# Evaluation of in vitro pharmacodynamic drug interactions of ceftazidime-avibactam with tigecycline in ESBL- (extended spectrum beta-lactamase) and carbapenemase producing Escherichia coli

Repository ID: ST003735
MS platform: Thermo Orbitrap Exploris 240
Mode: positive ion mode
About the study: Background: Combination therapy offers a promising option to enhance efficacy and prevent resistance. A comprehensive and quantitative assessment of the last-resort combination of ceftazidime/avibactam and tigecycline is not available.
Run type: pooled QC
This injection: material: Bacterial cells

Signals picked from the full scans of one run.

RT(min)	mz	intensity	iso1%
4.12	295.1760	2.6e6	14
4.12	435.1756	8.0e5	-
4.14	751.5058	1.5e6	45
4.14	76.0391	9.3e5	-
4.14	392.1922	7.8e5	-
4.14	127.1228	7.5e5	-
4.14	229.1184	6.4e5	-
4.14	431.2286	6.3e5	-
4.15	339.1659	4.1e6	15
4.17	120.0805	3.6e6	-
4.17	132.0983	6.2e5	-
4.18	355.1497	2.3e6	-
4.20	229.1059	3.3e6	-
4.21	635.4114	4.5e6	30
4.21	229.1995	3.1e6	-
4.21	583.2964	1.4e6	-
4.21	656.3648	1.1e6	62
4.21	84.0806	7.6e5	-
4.21	531.3575	6.8e5	-
4.21	414.2344	6.2e5	-
4.23	74.0711	3.9e6	-
4.23	311.1597	8.6e5	-
4.23	596.3277	7.5e5	-
4.23	267.1102	7.5e5	-
4.24	583.3916	1.9e6	26
4.24	229.0616	1.3e6	-
4.24	554.3538	9.5e5	-
4.26	229.1078	3.9e6	-
4.26	229.2461	1.4e6	-
4.26	229.1345	1.3e6	-
4.26	229.1749	1.2e6	-
4.26	229.1285	1.1e6	-
4.26	348.1890	6.3e5	-
4.28	74.0711	6.2e6	-
4.28	457.3015	4.4e6	26
4.28	183.1490	2.2e6	-
4.28	251.1364	2.1e6	-
4.28	587.3865	1.4e6	27
4.28	432.1891	1.3e6	-
4.28	467.2971	1.2e6	-
4.29	120.0806	5.3e6	-
4.29	361.1947	2.4e6	-
4.29	416.2152	1.3e6	-
4.29	669.3956	9.8e5	-
4.29	611.3753	6.2e5	-
4.31	270.1808	1.1e6	-
4.31	578.3208	1.1e6	51
4.31	543.3602	1.0e6	-
4.31	558.3130	9.9e5	-
4.32	229.2018	4.0e6	16
4.32	86.0948	9.0e5	-
4.32	725.4428	6.2e5	-
4.34	277.1735	2.0e6	-
4.34	530.3541	1.8e6	-
4.34	229.1783	1.1e6	-
4.34	516.3288	9.8e5	-
4.35	539.3180	6.6e6	26
4.35	229.1660	2.7e6	-
4.35	698.4434	2.4e6	52
4.35	607.3803	1.0e6	39
4.35	229.1850	1.0e6	-
4.35	229.1810	1.0e6	-
4.35	229.1297	9.5e5	-
4.37	214.1185	1.9e6	-
4.37	334.1793	1.4e6	-
4.37	346.2332	9.9e5	-
4.37	424.2631	8.8e5	-
4.37	171.1126	6.8e5	-
4.38	562.3261	1.2e6	-
4.38	71.0683	6.4e5	-
4.40	742.4695	2.2e6	34
4.40	181.0970	1.1e6	-
4.40	232.1617	1.1e6	-
4.40	620.3643	8.5e5	-
4.40	418.2196	6.6e5	-
4.40	562.3818	6.3e5	-
4.41	508.2525	1.0e6	-
4.41	552.2785	9.0e5	33
4.43	711.4752	2.0e6	38
4.43	212.0739	1.6e6	-
4.43	132.0981	8.6e5	-
4.43	536.3048	8.2e5	-
4.43	714.4747	6.8e5	-
4.44	225.1598	4.4e6	16
4.44	72.0806	2.9e6	-
4.44	559.3804	1.4e6	-
4.44	755.5010	1.3e6	40
4.44	297.1553	9.1e5	-
4.44	701.4435	8.6e5	-
4.44	492.2786	8.2e5	-
4.44	591.3526	6.3e5	-
4.46	229.1477	6.8e6	-
4.48	201.1232	5.1e6	12
4.48	358.2080	1.6e6	-
4.48	243.1829	1.5e6	-
4.48	242.1778	1.1e6	-
4.49	417.2162	2.6e6	-
4.51	173.1282	4.3e6	10
4.51	473.2963	4.1e6	-
4.51	663.4275	2.9e6	35
4.51	392.2176	2.6e6	-
4.51	214.0862	2.0e6	-
4.51	158.0962	1.7e6	-
4.51	173.1394	6.6e5	-
4.52	60.0442	8.0e5	-
4.52	685.4092	6.1e5	-
4.54	221.0918	1.5e6	-
4.54	319.2053	8.1e5	-
4.54	547.3525	6.9e5	-
4.55	433.2440	7.9e5	-
4.57	423.2598	3.2e6	-
4.57	297.1706	1.1e6	-
4.57	233.1492	7.8e5	-
4.57	393.2210	6.5e5	-
4.58	295.1604	2.7e6	33
4.58	136.0754	1.2e6	-
4.58	130.0973	8.9e5	-
4.58	334.2235	8.1e5	-
4.58	278.1382	7.8e5	-
4.58	554.3173	7.8e5	-
4.58	297.1263	6.9e5	-
4.60	626.3748	3.1e6	34
4.60	299.1596	2.6e6	-
4.60	287.1711	2.3e6	24
4.60	302.2070	2.1e6	-
4.60	103.0541	1.8e6	-
4.60	166.0800	1.6e6	-
4.60	561.2908	1.3e6	-
4.60	527.3067	1.3e6	-
4.60	524.3155	9.7e5	-
4.60	474.2998	9.2e5	-
4.60	74.0597	7.0e5	-
4.60	612.3590	6.2e5	-
4.62	589.3220	1.7e6	38
4.62	207.0874	1.2e6	-
4.63	72.0806	2.1e6	-
4.63	479.2970	1.4e6	-
4.63	136.0754	1.2e6	-
4.63	566.2710	6.7e5	-
4.65	311.1022	6.3e6	17
4.65	523.3119	3.6e6	-
4.65	264.1359	3.2e6	-
4.65	166.0806	2.6e6	-
4.65	557.2961	2.3e6	43
4.65	218.1578	8.2e5	-
4.65	333.1206	7.9e5	-
4.65	229.2029	7.2e5	-
4.66	121.0839	7.8e6	-
4.66	70.0650	6.8e6	5
4.66	103.0541	3.5e6	-
4.66	564.3383	1.7e6	-
4.66	136.0748	1.2e6	-
4.66	104.0527	8.7e5	-
4.66	654.3486	7.0e5	-
4.68	546.3490	2.4e6	-
4.68	382.2445	6.5e5	-
4.68	239.1386	6.4e5	-
4.69	600.3230	1.4e6	26
4.69	595.2754	1.2e6	-
4.69	236.0916	9.4e5	-
4.69	144.1017	6.8e5	-
4.71	370.1735	5.4e6	20
4.71	187.1439	3.0e6	-
4.71	523.2392	1.3e6	35
4.71	471.2920	1.1e6	-
4.71	118.0649	7.5e5	-
4.72	103.0541	3.9e6	-
4.72	354.1995	3.2e6	-
4.72	263.1259	3.0e6	21
4.72	288.1485	2.2e6	-
4.72	542.3543	1.6e6	35
4.72	333.1440	1.2e6	-
4.72	577.3415	9.7e5	-
4.72	648.3106	8.2e5	-
4.72	122.0872	6.2e5	-
4.74	192.1017	4.9e6	-
4.74	263.1506	3.9e6	-
4.74	265.1425	2.9e6	-
4.74	263.1223	2.0e6	-
4.75	263.1288	7.6e6	10
4.75	149.0595	7.2e6	11
4.75	126.1007	2.7e6	-
4.75	107.0490	1.0e6	-
4.77	525.2701	7.8e6	32
4.77	131.0490	3.2e6	16
4.77	580.3334	2.1e6	-
4.77	228.4163	1.8e6	-
4.77	251.1364	1.5e6	-
4.77	355.2334	7.8e5	-
4.79	285.1206	3.4e6	-
4.79	537.2547	3.2e6	27
4.79	314.2071	2.5e6	25
4.79	190.0861	1.8e6	-
4.79	178.0861	1.3e6	-
4.79	634.3071	1.2e6	-
4.79	468.2812	8.3e5	-
4.79	65.7845	7.9e5	-
4.79	121.0776	7.7e5	-
4.79	104.0575	7.0e5	-
4.79	217.1333	6.6e5	-
4.80	264.1359	6.6e6	-
4.80	301.0945	4.9e6	16
4.80	166.0913	4.6e6	16
4.80	65.7851	2.6e6	-
4.80	304.1650	1.3e6	-
4.80	409.2160	7.2e5	-
4.82	491.2858	5.9e6	35
4.82	576.3383	2.1e6	-
4.82	122.0962	1.3e6	-
4.82	581.3367	8.1e5	-
4.82	193.1050	7.3e5	-
4.82	452.2499	6.3e5	-
4.83	305.1736	3.8e6	-
4.83	516.3385	2.6e6	28
4.83	263.1988	2.1e6	-
4.83	481.2651	1.1e6	-
4.83	267.1102	1.1e6	-
4.83	547.2521	8.6e5	-
4.83	510.2423	7.2e5	-
4.85	247.1075	6.9e6	13
4.85	263.0795	2.5e6	16
4.85	268.1328	2.1e6	-
4.85	105.0697	1.5e6	-
4.85	245.1282	1.5e6	-
4.85	612.3052	1.1e6	-
4.85	235.1520	9.1e5	-
4.85	157.0969	7.6e5	-
4.86	610.3548	3.8e6	-
4.86	263.0824	2.0e6	19
4.86	352.1631	6.9e5	-
4.88	132.0985	4.5e6	-
4.88	158.0963	1.8e6	-
4.88	509.2389	1.7e6	-
4.88	132.1217	1.3e6	-
4.88	87.0933	9.2e5	-
4.88	346.2332	7.2e5	-
4.89	550.3228	7.0e6	32
4.89	214.0861	1.6e6	-
4.89	289.1949	9.9e5	-
4.89	608.3644	7.7e5	-
4.91	228.4175	1.5e6	-
4.91	611.3577	1.1e6	-
4.91	513.2677	6.7e5	-
4.92	70.0650	5.4e6	-
4.92	310.1734	1.7e6	-
4.94	288.1915	5.9e6	-
4.94	503.2707	3.3e6	-
4.94	408.2126	2.9e6	-
4.94	197.1282	1.9e6	-
4.94	648.3106	7.8e5	-
4.94	64.0445	6.2e5	-
4.95	257.1739	4.8e6	10
4.95	626.3974	1.2e6	59
4.95	388.1300	6.7e5	-
4.97	133.0987	4.0e6	-
4.97	326.1473	2.6e6	-
4.97	171.1126	1.2e6	-
4.97	87.0933	1.2e6	-
4.97	440.2135	1.1e6	-
4.97	143.1177	1.0e6	-
4.97	388.1976	8.7e5	-
4.97	563.3543	7.9e5	-
4.97	373.2553	7.9e5	-
4.97	213.0770	7.9e5	-
4.97	446.1682	6.8e5	-
4.99	334.1757	2.3e6	28
4.99	291.1336	1.7e6	-
4.99	228.4183	1.1e6	-
4.99	371.2650	9.5e5	-
4.99	554.3180	7.6e5	-
4.99	636.3593	7.0e5	-
5.00	234.1487	5.1e6	-
5.00	380.2177	3.4e6	27
5.00	336.1915	2.3e6	34
5.00	599.3755	1.5e6	27
5.00	504.2737	9.7e5	-
5.00	154.0861	8.3e5	-
5.00	642.3489	8.3e5	-
5.02	492.2125	2.2e6	34
5.02	393.2107	1.4e6	-
5.02	293.1606	6.9e5	-
5.02	657.2905	6.4e5	-
5.03	255.1583	6.0e6	-
5.03	591.2805	2.0e6	28
5.03	598.3227	1.6e6	38
5.03	374.1475	1.0e6	-
5.03	367.1052	9.0e5	-
5.03	557.2962	7.6e5	-
5.03	427.2547	7.3e5	-
5.05	195.1126	2.9e6	14
5.05	409.1844	2.3e6	19
5.05	132.1072	2.2e6	-
5.05	160.1079	9.3e5	-
5.05	63.5407	9.0e5	-
5.05	734.3169	8.1e5	-
5.06	132.1057	5.7e6	-
5.06	200.1644	3.8e6	-
5.06	633.3596	3.6e6	32
5.06	158.1174	3.4e6	-
5.06	624.3819	3.2e6	24
5.06	132.0806	2.6e6	-
5.06	74.0599	2.4e6	-
5.06	133.1079	1.6e6	-
5.06	725.3389	1.3e6	43
5.06	414.2345	7.9e5	-
5.06	673.3910	6.2e5	-
5.08	254.1697	3.2e6	-
5.08	230.1861	2.0e6	-
5.08	330.2021	1.0e6	-
5.08	582.2951	9.8e5	49
5.08	281.0986	9.1e5	-
5.08	254.1068	7.2e5	-
5.08	88.1119	6.4e5	-
5.08	254.1439	6.3e5	-
5.08	598.3913	6.1e5	-
5.09	254.1056	8.1e5	-
5.11	371.2396	3.3e6	-
5.11	372.1762	1.9e6	-
5.11	390.1691	1.7e6	30
5.11	84.0806	8.1e5	-
5.12	90.0548	4.7e6	-
5.14	74.0599	3.8e6	-
5.14	129.1021	2.7e6	-
5.16	87.0996	5.8e6	-
5.16	302.2071	2.2e6	-
5.16	69.0697	1.6e6	-
5.16	428.2500	1.6e6	21
5.16	397.2554	1.1e6	-
5.17	90.0548	4.6e6	6
5.17	440.2499	1.4e6	-
5.17	458.2281	1.1e6	26
5.17	322.1757	1.0e6	-
5.19	646.3912	1.7e6	41
5.19	276.1590	6.9e5	-
5.20	117.1021	1.2e6	-
5.20	321.1556	1.1e6	-
5.22	240.1453	3.2e6	14
5.22	635.3754	1.9e6	40
5.22	265.1115	1.4e6	-
5.22	181.0970	1.4e6	-
5.22	625.3369	1.2e6	36
5.22	649.3909	1.1e6	31
5.22	579.2988	1.0e6	24
5.22	277.0848	9.4e5	-
5.23	595.3264	7.9e6	28
5.23	358.1194	3.9e6	16
5.23	686.4224	3.0e6	40
5.23	259.1439	2.0e6	15
5.23	277.1677	1.3e6	-
5.25	342.1455	2.2e6	15
5.25	449.2156	2.1e6	-
5.25	299.2326	1.0e6	-
5.25	708.4275	8.5e5	50
5.26	593.3648	3.7e6	38
5.26	217.1368	2.7e6	11
5.26	245.1316	2.0e6	12
5.26	548.3106	1.7e6	33
5.26	639.3196	1.0e6	31
5.26	562.2895	7.5e5	-
5.28	481.2651	4.4e6	30
5.28	433.2419	8.4e5	-
5.28	398.1683	7.3e5	-
5.29	547.3265	1.9e6	30
5.29	534.2949	1.9e6	27
5.29	256.0966	1.2e6	29
5.29	545.3109	6.6e5	40
5.31	90.0548	4.0e6	-
5.31	382.2445	3.8e6	-
5.31	217.1570	2.5e6	-
5.31	144.1017	2.2e6	-
5.31	227.1389	1.7e6	-
5.31	84.0806	1.4e6	-
5.31	637.3579	1.2e6	33
5.31	217.1606	9.9e5	-
5.31	219.1580	7.4e5	-
5.31	458.2062	6.3e5	-
5.31	513.2813	6.1e5	-
5.31	199.1439	6.1e5	-
5.33	72.0806	7.5e6	6
5.33	525.3024	2.3e6	27
5.33	412.1838	1.1e6	30
5.34	366.2020	1.3e6	-
5.34	293.1129	9.8e5	-
5.34	356.2177	9.1e5	-
5.34	588.3595	7.2e5	-
5.34	497.2714	6.1e5	-
5.36	70.0650	4.1e6	-
5.36	424.2073	1.8e6	25
5.36	383.2479	8.6e5	-
5.36	215.1454	6.8e5	-
5.37	213.1232	3.3e6	13
5.37	547.3530	1.1e6	-
5.37	171.1490	1.1e6	-
5.37	218.1514	1.1e6	-
5.37	625.3910	1.0e6	39
5.37	72.0794	1.0e6	-
5.37	450.2192	7.3e5	-
5.37	664.4015	6.8e5	-
5.39	115.0864	2.3e6	-
5.39	601.3908	1.6e6	35
